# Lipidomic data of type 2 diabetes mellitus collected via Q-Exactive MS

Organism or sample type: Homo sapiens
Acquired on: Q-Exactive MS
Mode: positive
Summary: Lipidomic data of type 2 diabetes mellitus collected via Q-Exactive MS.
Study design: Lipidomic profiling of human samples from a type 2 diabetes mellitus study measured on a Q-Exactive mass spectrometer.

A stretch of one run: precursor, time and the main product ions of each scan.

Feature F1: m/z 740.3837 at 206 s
59.050: 3,
60.082: 3,
86.097: 13,
89.060: 3,
125.000: 6,
184.073: 100,
546.355: 26

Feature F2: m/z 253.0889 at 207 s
59.061: 100,
108.927: 26,
116.968: 54,
132.963: 6,
168.984: 20,
195.036: 47

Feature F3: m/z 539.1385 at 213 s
59.061: 3,
73.029: 3,
89.060: 5,
102.055: 10,
152.107: 4,
191.143: 46,
198.113: 11,
199.116: 4,
244.963: 100,
287.106: 29,
308.935: 12,
339.289: 14,
340.294: 5,
433.119: 93,
434.123: 9,
497.091: 55,
498.094: 4,
539.138: 97

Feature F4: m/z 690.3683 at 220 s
86.097: 11,
125.000: 6,
184.073: 100,
496.340: 25

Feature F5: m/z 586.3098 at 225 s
73.029: 4,
86.097: 12,
89.060: 4,
92.020: 6,
104.107: 4,
116.968: 77,
146.981: 27,
195.036: 100,
196.040: 9,
217.017: 9,
313.274: 11,
393.037: 4,
459.246: 12,
518.322: 37

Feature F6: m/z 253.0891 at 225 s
59.061: 100,
69.071: 5,
92.021: 5,
108.927: 31,
116.968: 52,
126.937: 6,
132.963: 10,
168.984: 17,
195.036: 40

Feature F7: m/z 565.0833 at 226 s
89.060: 13,
116.968: 51,
118.984: 4,
133.086: 6,
134.979: 3,
184.856: 4,
195.036: 100,
196.040: 3,
268.950: 6,
310.997: 7,
329.008: 9,
371.054: 62,
372.059: 3,
547.331: 3

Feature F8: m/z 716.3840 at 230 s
86.097: 13,
125.000: 7,
184.073: 100,
522.355: 26,
523.359: 3

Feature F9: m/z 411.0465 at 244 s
57.071: 4,
71.086: 3,
155.010: 13,
217.018: 100,
271.154: 7,
393.242: 3

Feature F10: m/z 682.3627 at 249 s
57.071: 9,
83.050: 16,
92.020: 7,
147.117: 16,
163.016: 2,
227.047: 3,
239.047: 8,
337.023: 44,
393.087: 22,
469.118: 8,
525.181: 38,
581.242: 78,
582.244: 8,
637.305: 82,
638.305: 9,
682.362: 100

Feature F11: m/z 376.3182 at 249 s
57.071: 1,
69.070: 1,
304.745: 1,
325.943: 1,
376.318: 100

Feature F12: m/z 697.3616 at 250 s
57.071: 18,
59.061: 44,
60.082: 80,
83.050: 25,
147.117: 24,
163.015: 5,
175.015: 5,
227.046: 5,
239.047: 11,
337.023: 65,
393.086: 28,
469.117: 13,
525.180: 48,
526.181: 6,
581.242: 83,
582.245: 11,
637.305: 100,
638.308: 16

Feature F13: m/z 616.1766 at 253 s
61.908: 2,
92.021: 3,
497.147: 2,
498.149: 27,
499.153: 5,
557.163: 54,
558.166: 8,
616.176: 100

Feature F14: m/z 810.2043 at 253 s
156.138: 6,
498.149: 13,
557.163: 45,
558.167: 7,
616.176: 100,
617.180: 15,
810.203: 4

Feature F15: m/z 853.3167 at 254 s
98.097: 3,
156.138: 6,
217.018: 100,
498.149: 5,
499.150: 3,
557.161: 14,
558.167: 11,
614.160: 10,
616.176: 35,
617.179: 25,
618.179: 3,
659.286: 34,
660.291: 4

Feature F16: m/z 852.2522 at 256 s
217.018: 8,
498.150: 11,
557.163: 43,
558.170: 5,
616.176: 100,
617.177: 13,
852.246: 6

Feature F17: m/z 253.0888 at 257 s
59.061: 100,
81.070: 7,
95.086: 3,
108.927: 38,
116.968: 52,
126.938: 3,
132.963: 11,
150.955: 3,
168.984: 23,
195.036: 50

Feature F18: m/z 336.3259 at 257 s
55.055: 13,
57.071: 28,
67.055: 63,
69.070: 71,
71.086: 26,
79.055: 11,
81.070: 100,
83.086: 65,
93.070: 24,
95.086: 98,
97.102: 48,
109.101: 63,
119.086: 12,
121.101: 20,
123.117: 26,
301.288: 24,
319.300: 65,
336.325: 78

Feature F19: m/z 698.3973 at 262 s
59.061: 100,
60.082: 20,
83.050: 11,
117.010: 12,
147.020: 5,
175.015: 16,
181.026: 11,
231.077: 4,
275.068: 5,
321.028: 5,
331.130: 35,
369.182: 7,
377.091: 12,
387.193: 16,
433.153: 32,
639.320: 34,
640.324: 5,
698.390: 31

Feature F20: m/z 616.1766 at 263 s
61.908: 2,
92.022: 3,
497.149: 2,
498.150: 29,
499.150: 2,
557.163: 50,
558.164: 6,
616.176: 100

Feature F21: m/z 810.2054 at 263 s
498.150: 13,
557.163: 40,
558.166: 6,
616.176: 100,
617.179: 15,
810.203: 5

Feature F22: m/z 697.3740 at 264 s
59.061: 100,
60.082: 7,
117.010: 4,
175.015: 4,
331.130: 9,
377.090: 3,
387.193: 4,
433.154: 6,
639.321: 10,
697.373: 21

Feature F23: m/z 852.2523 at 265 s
498.148: 13,
557.163: 42,
558.168: 7,
616.176: 100,
617.181: 13,
852.250: 7

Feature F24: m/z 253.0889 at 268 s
59.061: 100,
81.070: 4,
108.927: 26,
116.968: 46,
126.937: 6,
132.963: 10,
168.984: 23,
195.036: 43

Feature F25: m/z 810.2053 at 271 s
498.151: 13,
557.163: 42,
558.166: 5,
616.176: 100,
617.180: 14,
810.203: 5

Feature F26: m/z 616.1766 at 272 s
116.968: 1,
195.037: 3,
498.150: 26,
557.163: 45,
558.167: 7,
616.176: 100

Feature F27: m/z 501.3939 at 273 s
57.071: 14,
67.055: 31,
69.070: 18,
71.086: 9,
81.070: 34,
92.023: 21,
93.070: 27,
95.086: 100,
97.101: 10,
107.086: 19,
109.101: 36,
119.085: 16,
121.101: 29,
123.117: 15,
133.101: 10,
161.133: 17,
465.370: 22,
483.383: 23

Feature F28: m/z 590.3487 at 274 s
59.061: 41,
60.082: 14,
119.086: 100,
120.089: 6,
133.065: 10,
135.081: 4,
263.127: 7,
489.237: 4,
531.274: 13

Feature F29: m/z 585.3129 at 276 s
102.055: 12,
116.968: 66,
195.036: 100

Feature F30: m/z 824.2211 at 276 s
70.022: 4,
498.149: 17,
499.155: 5,
557.163: 21,
558.168: 3,
571.178: 19,
572.180: 4,
630.191: 100,
631.196: 17,
824.219: 5

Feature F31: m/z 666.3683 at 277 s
69.035: 4,
83.050: 12,
147.117: 5,
184.074: 8,
433.154: 15,
473.321: 3,
565.247: 15,
621.310: 100,
622.312: 15

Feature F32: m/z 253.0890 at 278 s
59.061: 100,
81.070: 5,
92.023: 5,
95.086: 4,
108.927: 33,
116.968: 52,
126.937: 5,
132.963: 8,
150.956: 5,
168.984: 24,
193.003: 4,
195.036: 44

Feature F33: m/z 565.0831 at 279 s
89.060: 12,
100.112: 3,
116.968: 68,
118.984: 4,
133.086: 6,
159.015: 4,
184.856: 4,
195.036: 100,
268.949: 5,
310.996: 5,
329.008: 9,
353.042: 3,
371.054: 66,
372.059: 5,
547.332: 4

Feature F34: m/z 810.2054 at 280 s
133.065: 3,
177.090: 4,
184.073: 9,
498.149: 12,
557.163: 42,
558.166: 5,
616.176: 100,
617.179: 13,
810.210: 6

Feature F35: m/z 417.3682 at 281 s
57.071: 10,
59.061: 41,
60.082: 100,
92.022: 9,
110.035: 7,
128.045: 9,
147.116: 10,
155.056: 14,
229.003: 6

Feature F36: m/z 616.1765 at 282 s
73.029: 2,
89.060: 2,
92.019: 3,
92.024: 2,
116.968: 2,
146.982: 3,
195.036: 2,
498.149: 26,
499.149: 5,
547.355: 7,
557.163: 44,
558.169: 3,
616.176: 100

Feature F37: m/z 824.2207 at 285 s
70.022: 5,
184.073: 4,
498.149: 14,
499.155: 3,
557.163: 21,
558.163: 3,
571.178: 17,
572.183: 3,
630.191: 100,
631.195: 16,
824.219: 4

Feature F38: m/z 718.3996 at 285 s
86.097: 13,
125.000: 7,
184.073: 100,
524.371: 24

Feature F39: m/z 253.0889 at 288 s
59.061: 100,
95.086: 6,
108.927: 35,
116.968: 58,
126.937: 7,
132.963: 10,
168.984: 20,
193.002: 5,
195.036: 43

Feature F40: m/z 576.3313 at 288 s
59.061: 6,
92.023: 7,
119.086: 100,
133.065: 12,
195.036: 8,
263.127: 5,
340.392: 11,
531.273: 8

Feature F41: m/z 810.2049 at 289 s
86.097: 8,
92.020: 3,
125.000: 6,
184.073: 50,
185.077: 8,
498.148: 12,
557.163: 40,
558.164: 5,
616.176: 100,
617.180: 14,
810.199: 4

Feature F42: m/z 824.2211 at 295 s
70.022: 4,
92.024: 5,
184.073: 8,
498.150: 14,
557.165: 16,
571.178: 17,
630.192: 100,
631.194: 12,
824.214: 5

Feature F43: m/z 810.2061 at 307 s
104.107: 4,
184.073: 18,
498.151: 12,
557.163: 45,
558.163: 4,
615.460: 17,
616.177: 100,
616.279: 4,
616.463: 8,
617.183: 17

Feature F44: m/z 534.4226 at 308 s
116.968: 98,
134.978: 10,
152.989: 4,
195.036: 100,
237.083: 95,
238.086: 4,
298.346: 42,
299.351: 5

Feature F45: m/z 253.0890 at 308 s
59.061: 100,
108.927: 26,
116.968: 51,
126.937: 4,
132.963: 6,
150.956: 4,
168.984: 19,
195.036: 45

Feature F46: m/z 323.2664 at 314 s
62.983: 4,
69.071: 6,
81.071: 3,
83.022: 100,
90.056: 4,
92.023: 6,
123.117: 3,
240.270: 20,
263.235: 24,
283.275: 3,
323.266: 55

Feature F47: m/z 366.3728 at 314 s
56.050: 1,
57.071: 1,
58.066: 1,
67.055: 1,
69.070: 2,
70.066: 19,
71.086: 1,
81.070: 1,
83.086: 1,
95.086: 3,
109.102: 1,
114.091: 6,
128.107: 1,
280.297: 1,
292.717: 1,
308.328: 1,
348.362: 3,
366.372: 100

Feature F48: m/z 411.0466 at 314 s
104.071: 17,
146.092: 32,
217.018: 100

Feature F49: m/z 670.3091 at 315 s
57.071: 16,
71.086: 4,
73.029: 4,
83.050: 4,
89.060: 9,
99.027: 51,
147.117: 17,
195.037: 8,
273.034: 9,
329.096: 22,
353.000: 15,
409.063: 13,
485.095: 9,
541.158: 38,
597.219: 48,
598.217: 4,
653.282: 100,
654.283: 20

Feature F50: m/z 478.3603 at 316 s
116.968: 57,
195.036: 100,
284.331: 22

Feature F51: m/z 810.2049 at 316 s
92.023: 3,
184.073: 21,
498.149: 13,
557.164: 43,
558.165: 6,
615.455: 8,
616.177: 100,
617.179: 17,
810.201: 8

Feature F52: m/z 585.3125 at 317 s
116.968: 70,
195.036: 100,
196.040: 3,
299.139: 38,
300.142: 3,
540.383: 11,
541.385: 5

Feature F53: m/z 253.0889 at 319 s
59.061: 100,
92.021: 5,
108.927: 34,
116.968: 49,
126.937: 8,
132.963: 10,
150.956: 4,
168.984: 24,
193.003: 4,
195.036: 41

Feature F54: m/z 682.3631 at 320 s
57.071: 5,
83.050: 12,
147.117: 3,
184.073: 15,
449.147: 15,
487.338: 5,
581.241: 13,
637.305: 100,
638.313: 13,
682.360: 5

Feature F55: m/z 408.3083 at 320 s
81.019: 100,
89.060: 11,
94.027: 44,
108.042: 9,
122.058: 8,
136.073: 8,
150.089: 11,
164.105: 11,
178.120: 16,
192.135: 7,
206.152: 12,
221.175: 78,
222.180: 7,
248.162: 7,
250.177: 93,
266.172: 27,
362.301: 9,
406.293: 9

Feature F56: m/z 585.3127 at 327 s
116.968: 71,
195.036: 100,
299.139: 37

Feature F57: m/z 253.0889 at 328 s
59.061: 100,
108.927: 31,
116.968: 43,
126.937: 5,
132.963: 9,
150.956: 3,
168.984: 21,
195.036: 43

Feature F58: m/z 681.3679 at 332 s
89.060: 6,
92.020: 6,
92.025: 4,
116.968: 6,
133.086: 4,
173.951: 3,
184.074: 5,
195.036: 14,
195.098: 13,
217.017: 37,
217.909: 3,
256.951: 4,
439.201: 4,
487.339: 100,
488.342: 8,
495.263: 4,
496.267: 6

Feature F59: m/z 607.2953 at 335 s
59.061: 4,
81.070: 4,
89.060: 13,
133.086: 5,
195.037: 3,
217.018: 100,
217.038: 4,
218.021: 5,
301.141: 4,
413.266: 50,
511.801: 3

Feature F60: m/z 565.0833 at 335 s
60.082: 3,
89.060: 8,
116.968: 61,
118.984: 4,
133.086: 4,
134.978: 3,
159.015: 3,
184.856: 4,
195.036: 100,
268.949: 7,
310.997: 6,
329.007: 9,
353.043: 3,
371.054: 69,
372.057: 3
